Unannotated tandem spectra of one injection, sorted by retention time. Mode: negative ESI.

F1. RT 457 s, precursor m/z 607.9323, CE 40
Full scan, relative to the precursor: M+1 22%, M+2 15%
* 78.9591 17
* 198.9057 3
* 201.0714 31
* 202.0788 100
* 203.0870 81
* 322.8489 11
* 340.8465 12
* 358.8572 6
* 436.8818 4
* 547.9143 10

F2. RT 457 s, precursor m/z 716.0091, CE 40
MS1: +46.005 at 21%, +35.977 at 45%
* 58.0461 2
* 78.9593 4
* 201.0715 37
* 202.0788 100
* 202.1028 5
* 202.9770 4
* 203.0871 86
* 287.8438 3
* 344.8326 3
* 350.9701 3
* 492.4264 2

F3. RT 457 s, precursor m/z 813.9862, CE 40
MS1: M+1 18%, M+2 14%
* 61.9886 3
* 63.9431 3
* 78.9591 5
* 135.0132 3
* 196.9985 3
* 198.0443 2
* 201.0270 4
* 201.0719 32
* 202.0788 100
* 203.0872 83
* 308.8645 3
* 310.3696 3

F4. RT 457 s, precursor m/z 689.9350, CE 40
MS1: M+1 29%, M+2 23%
* 70.9363 3
* 78.9592 8
* 151.0000 3
* 201.0712 37
* 202.0788 100
* 203.0869 92
* 380.8375 3
* 569.8987 5

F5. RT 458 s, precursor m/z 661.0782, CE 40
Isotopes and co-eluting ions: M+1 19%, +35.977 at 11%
* 145.0990 7
* 201.0714 32
* 202.0788 100
* 203.0871 94
* 228.7726 2
* 319.8350 2
* 333.0677 3
* 334.2304 2
* 415.0760 4

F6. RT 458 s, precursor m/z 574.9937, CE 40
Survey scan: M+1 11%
* 59.0141 4
* 81.0414 3
* 95.0687 3
* 188.0034 3
* 201.0715 38
* 202.0788 100
* 203.0867 94
* 246.9821 7
* 328.9837 8

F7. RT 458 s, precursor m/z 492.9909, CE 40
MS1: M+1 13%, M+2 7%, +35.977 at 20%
* 59.0140 8
* 141.0170 4
* 201.0713 38
* 202.0788 100
* 203.0870 93
* 246.9814 9
* 328.9852 8

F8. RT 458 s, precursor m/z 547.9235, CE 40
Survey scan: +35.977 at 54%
* 78.9589 9
* 92.9927 2
* 201.0710 39
* 202.0788 100
* 203.0869 85
* 226.0811 3
* 322.8483 7
* 475.2565 3

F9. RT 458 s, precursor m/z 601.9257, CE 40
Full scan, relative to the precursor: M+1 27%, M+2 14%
* 95.0675 2
* 184.8073 3
* 201.0716 36
* 202.0538 3
* 202.0788 100
* 203.0871 82
* 316.8284 3

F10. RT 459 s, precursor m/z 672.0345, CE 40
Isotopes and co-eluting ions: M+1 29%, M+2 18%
* 61.0035 3
* 198.9061 5
* 201.0716 31
* 202.0788 100
* 203.0870 85
* 300.8533 10
* 525.9274 16
* 566.1593 3

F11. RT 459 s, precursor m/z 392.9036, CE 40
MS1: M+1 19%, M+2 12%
* 78.9591 3
* 201.0718 29
* 202.0788 100
* 203.0871 75
* 260.8622 5
* 278.8725 25

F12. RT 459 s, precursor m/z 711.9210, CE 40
* 61.9888 3
* 78.9592 3
* 201.0720 28
* 202.0788 100
* 202.1030 5
* 202.9768 4
* 203.0871 99
* 298.1227 4
* 433.7369 3
* 537.2981 3
* 651.8870 4

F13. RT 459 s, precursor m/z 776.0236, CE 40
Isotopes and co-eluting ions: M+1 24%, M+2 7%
* 61.9882 3
* 67.0708 3
* 78.9592 6
* 152.1250 3
* 201.0722 27
* 202.0788 100
* 203.0869 90
* 216.8980 3
* 344.8357 4
* 380.8371 4
* 406.7314 3

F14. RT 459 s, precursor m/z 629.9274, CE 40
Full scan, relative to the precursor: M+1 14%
* 71.9672 3
* 78.9593 13
* 190.0067 3
* 201.0717 41
* 202.0788 100
* 202.1028 3
* 203.0871 90
* 229.0103 3
* 272.7050 3
* 344.8303 4
* 404.8504 4

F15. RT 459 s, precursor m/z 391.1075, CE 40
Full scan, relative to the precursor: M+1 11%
* 134.0836 3
* 145.0989 23
* 201.0722 24
* 202.0788 100
* 203.0871 86
* 219.0848 3
* 227.1024 6

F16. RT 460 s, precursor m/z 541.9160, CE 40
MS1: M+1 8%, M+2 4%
* 78.9592 10
* 201.0715 32
* 202.0788 100
* 202.9830 3
* 203.0870 82
* 254.1971 3
* 312.9564 3
* 405.9802 4

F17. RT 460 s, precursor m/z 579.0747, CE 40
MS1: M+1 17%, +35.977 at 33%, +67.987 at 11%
* 59.0141 3
* 100.0438 3
* 145.0988 9
* 157.8540 3
* 201.0721 30
* 202.0538 3
* 202.0788 100
* 202.1030 4
* 203.0875 84
* 247.1598 3

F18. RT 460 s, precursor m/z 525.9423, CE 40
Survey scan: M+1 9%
* 78.9592 79
* 96.9697 9
* 180.9075 7
* 187.9872 3
* 192.2453 3
* 198.9052 4
* 201.0714 32
* 202.0788 100
* 203.0872 85
* 211.0011 12
* 256.0314 3
* 271.7257 3
* 294.9406 7
* 300.8601 12
* 312.9498 9
* 330.7171 3
* 342.8685 4
* 379.9035 3
* 405.9815 15
* 414.8997 10
* 507.9351 4
* 525.9417 18

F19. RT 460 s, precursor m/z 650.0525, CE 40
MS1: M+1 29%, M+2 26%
* 53.0588 3
* 62.0422 3
* 89.8851 3
* 127.9068 3
* 201.0716 30
* 202.0788 100
* 203.0870 84
* 278.8719 7
* 503.9447 8

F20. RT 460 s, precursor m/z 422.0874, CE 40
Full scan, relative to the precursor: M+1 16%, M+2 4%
* 62.9278 3
* 115.0039 5
* 201.0718 31
* 202.0788 100
* 203.0868 85
* 306.0753 3

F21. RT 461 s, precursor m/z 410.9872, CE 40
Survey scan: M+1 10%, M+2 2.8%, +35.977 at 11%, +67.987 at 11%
* 59.0138 30
* 78.9591 8
* 108.1421 3
* 141.0169 21
* 201.0713 34
* 202.0788 100
* 203.0866 90
* 246.9816 23
* 312.9503 4
* 328.9854 8

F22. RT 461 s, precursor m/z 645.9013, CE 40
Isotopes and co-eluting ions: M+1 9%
* 78.9591 9
* 201.0712 38
* 202.0788 100
* 203.0867 91

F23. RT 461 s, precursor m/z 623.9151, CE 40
* 78.9593 10
* 201.0719 32
* 202.0788 100
* 203.0872 95
* 525.9407 5
* 563.8944 6

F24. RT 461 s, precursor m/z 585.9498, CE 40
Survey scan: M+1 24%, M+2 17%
* 78.9594 4
* 198.9064 17
* 201.0718 34
* 202.0543 3
* 202.0788 100
* 203.0869 95
* 300.8544 23
* 342.8636 5
* 360.8780 3
* 482.9220 4
* 525.9285 24

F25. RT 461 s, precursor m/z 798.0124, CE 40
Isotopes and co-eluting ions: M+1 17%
* 78.9595 5
* 201.0711 43
* 202.0788 100
* 203.0520 4
* 203.0872 96
* 269.8543 3
* 550.1701 3
* 590.2937 3

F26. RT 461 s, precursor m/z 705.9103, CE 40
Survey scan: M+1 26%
* 78.9591 3
* 135.8934 3
* 201.0716 30
* 202.0788 100
* 203.0513 3
* 203.0875 81
* 248.2049 3
* 255.8517 3
* 449.1021 3

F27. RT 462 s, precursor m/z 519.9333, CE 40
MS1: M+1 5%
* 78.9592 4
* 82.0407 2
* 158.9255 8
* 201.0714 43
* 202.0788 100
* 203.0871 91
* 263.2206 3

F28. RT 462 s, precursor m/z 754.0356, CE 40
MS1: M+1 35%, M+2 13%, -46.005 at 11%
* 61.9886 3
* 104.8540 2
* 201.0716 36
* 202.0788 100
* 203.0871 81
* 345.8359 3
* 382.9819 3

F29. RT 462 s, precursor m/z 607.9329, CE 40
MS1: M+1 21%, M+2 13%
* 78.9591 17
* 158.0738 2
* 201.0715 29
* 202.0788 100
* 203.0867 83
* 218.8474 2
* 257.1943 2
* 322.8494 10
* 335.1251 2
* 340.8475 11
* 358.8565 10
* 382.8626 5
* 436.8773 3
* 453.4870 2
* 547.9196 11
* 565.9189 3

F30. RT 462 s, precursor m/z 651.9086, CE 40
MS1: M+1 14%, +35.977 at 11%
* 78.9592 7
* 89.9610 3
* 201.0714 38
* 202.0788 100
* 203.0870 97
* 330.1864 3
* 344.8327 4
* 370.8064 3
* 492.3145 3
* 504.3293 3

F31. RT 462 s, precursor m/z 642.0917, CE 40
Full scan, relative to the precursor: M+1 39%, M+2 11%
* 94.9970 3
* 176.9672 3
* 201.0718 29
* 202.0788 100
* 203.0867 86

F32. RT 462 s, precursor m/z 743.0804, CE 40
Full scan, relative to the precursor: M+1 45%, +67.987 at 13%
* 65.0381 3
* 145.0981 5
* 201.0713 38
* 202.0788 100
* 203.0873 87
* 246.9816 3
* 303.9952 3
* 658.5773 3

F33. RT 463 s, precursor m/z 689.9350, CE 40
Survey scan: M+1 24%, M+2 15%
* 78.9590 7
* 147.1605 3
* 201.0717 32
* 202.0788 100
* 203.0871 88
* 243.1275 2
* 266.1522 2
* 340.8472 4
* 380.8392 4
* 404.8452 4
* 432.7961 3
* 569.9002 5
* 606.8611 3
* 629.9189 3

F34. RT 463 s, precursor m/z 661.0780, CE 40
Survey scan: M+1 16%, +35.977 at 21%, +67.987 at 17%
* 59.0141 3
* 59.9588 2
* 61.0112 3
* 65.9992 3
* 77.0090 3
* 145.0985 5
* 201.0718 33
* 202.0788 100
* 203.0341 3
* 203.0871 84
* 214.2524 3
* 246.9825 4

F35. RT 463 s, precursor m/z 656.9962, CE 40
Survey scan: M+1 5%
* 141.0166 4
* 201.0715 33
* 202.0788 100
* 203.0868 86
* 246.9817 5
* 328.9867 4
* 366.7122 3
* 501.8738 2
* 543.0401 2
* 555.2087 2

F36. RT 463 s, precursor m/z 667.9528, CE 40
* 61.9887 3
* 78.9590 5
* 201.0717 32
* 202.0788 100
* 203.0871 91

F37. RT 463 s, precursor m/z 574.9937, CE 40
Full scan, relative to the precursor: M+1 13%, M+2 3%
* 59.0140 8
* 127.9363 2
* 141.0175 9
* 201.0715 32
* 202.0788 100
* 203.0869 84
* 246.9810 8
* 261.0517 3
* 328.9835 12

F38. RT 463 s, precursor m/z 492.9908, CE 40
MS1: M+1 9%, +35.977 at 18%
* 50.0539 3
* 59.0141 10
* 141.0173 7
* 201.0717 29
* 202.0788 100
* 203.0871 77
* 246.9823 12
* 328.9855 6

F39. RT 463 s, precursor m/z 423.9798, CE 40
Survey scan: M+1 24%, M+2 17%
* 79.0115 3
* 198.9054 6
* 201.0717 34
* 201.9896 3
* 202.0788 100
* 203.0869 97
* 240.9167 5
* 291.9395 4
* 309.9475 3

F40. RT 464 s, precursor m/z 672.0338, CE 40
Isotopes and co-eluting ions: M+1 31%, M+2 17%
* 180.8060 3
* 198.9064 5
* 201.0715 34
* 202.0788 100
* 203.0873 88
* 296.2742 3
* 300.8547 7
* 525.9285 8

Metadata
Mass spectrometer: Thermo Orbitrap Exploris 120
Preparation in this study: Cells extracted with cold 80% methanol, sonicated, dried and reconstituted. HILIC (Z-HILIC) LC with Orbitrap Exploris 120, negative ESI, full scan m/z 70-1050 at 120000 resolution, data-dependent MS2.
This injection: run type: pooled QC; chromatography: HILIC; Atlantis Premier BEH Z-HILIC Column (2.1 × 100 mm, 1.7 μm); material: Tumor cells
Project: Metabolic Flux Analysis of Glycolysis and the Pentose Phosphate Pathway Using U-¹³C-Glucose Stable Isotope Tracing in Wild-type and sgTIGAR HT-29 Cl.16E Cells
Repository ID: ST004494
